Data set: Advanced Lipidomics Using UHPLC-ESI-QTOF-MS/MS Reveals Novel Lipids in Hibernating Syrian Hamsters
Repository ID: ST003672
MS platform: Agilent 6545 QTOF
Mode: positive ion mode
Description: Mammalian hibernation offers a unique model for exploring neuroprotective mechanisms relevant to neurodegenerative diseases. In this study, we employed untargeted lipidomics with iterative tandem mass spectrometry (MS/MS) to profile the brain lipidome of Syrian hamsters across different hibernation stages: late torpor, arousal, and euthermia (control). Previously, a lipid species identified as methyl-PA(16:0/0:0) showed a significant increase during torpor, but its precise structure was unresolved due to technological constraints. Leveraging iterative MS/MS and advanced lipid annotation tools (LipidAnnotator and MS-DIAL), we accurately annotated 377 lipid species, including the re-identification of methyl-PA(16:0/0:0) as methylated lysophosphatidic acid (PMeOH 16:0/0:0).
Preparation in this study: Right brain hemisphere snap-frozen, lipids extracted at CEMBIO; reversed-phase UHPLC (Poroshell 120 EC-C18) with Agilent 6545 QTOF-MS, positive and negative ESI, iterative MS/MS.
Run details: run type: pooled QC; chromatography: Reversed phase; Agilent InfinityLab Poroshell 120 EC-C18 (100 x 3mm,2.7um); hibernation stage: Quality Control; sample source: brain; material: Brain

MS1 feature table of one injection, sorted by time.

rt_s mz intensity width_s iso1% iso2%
1070 199.187 8.2e2 212 - -
1071 977.922 1.7e3 15 63 31
1071 629.502 7.6e2 316 - -
1072 110.084 1.0e3 20 - -
1072 151.121 7.5e2 17 - -
1073 152.107 1.1e3 12 - -
1074 312.362 1.1e3 259 - -
1075 267.017 1.0e3 319 - -
1075 367.033 9.0e2 74 - -
1075 449.034 7.8e2 121 - -
1076 768.986 1.3e3 294 - -
1076 644.995 1.3e3 308 - -
1076 585.477 1.1e3 349 - -
1076 493.025 9.8e2 309 - -
1076 296.295 9.5e2 176 - -
1076 365.105 8.4e2 231 - -
1077 104.992 6.3e3 360 - -
1077 186.995 3.1e3 353 - -
1077 546.997 2.7e3 311 - -
1077 405.010 2.2e3 64 - -
1077 670.988 1.5e3 128 - -
1077 226.990 1.2e3 17 - -
1077 629.000 1.2e3 7 - -
1077 588.985 1.1e3 320 - -
1077 184.979 1.0e3 14 - -
1077 575.028 9.6e2 296 - -
1077 503.007 9.2e2 13 - -
1077 477.031 8.0e2 7 - -
1078 531.002 3.3e3 15 - -
1078 448.999 2.8e3 315 - -
1078 433.005 2.4e3 7 - -
1078 654.993 2.3e3 5 - -
1078 323.007 2.2e3 299 - -
1078 515.008 2.1e3 5 - -
1078 556.996 1.9e3 5 - -
1078 572.990 1.8e3 8 - -
1078 351.001 1.5e3 35 - -
1078 104.107 1.4e3 18 - -
1078 638.999 1.4e3 4 - -
1078 752.991 1.3e3 62 - -
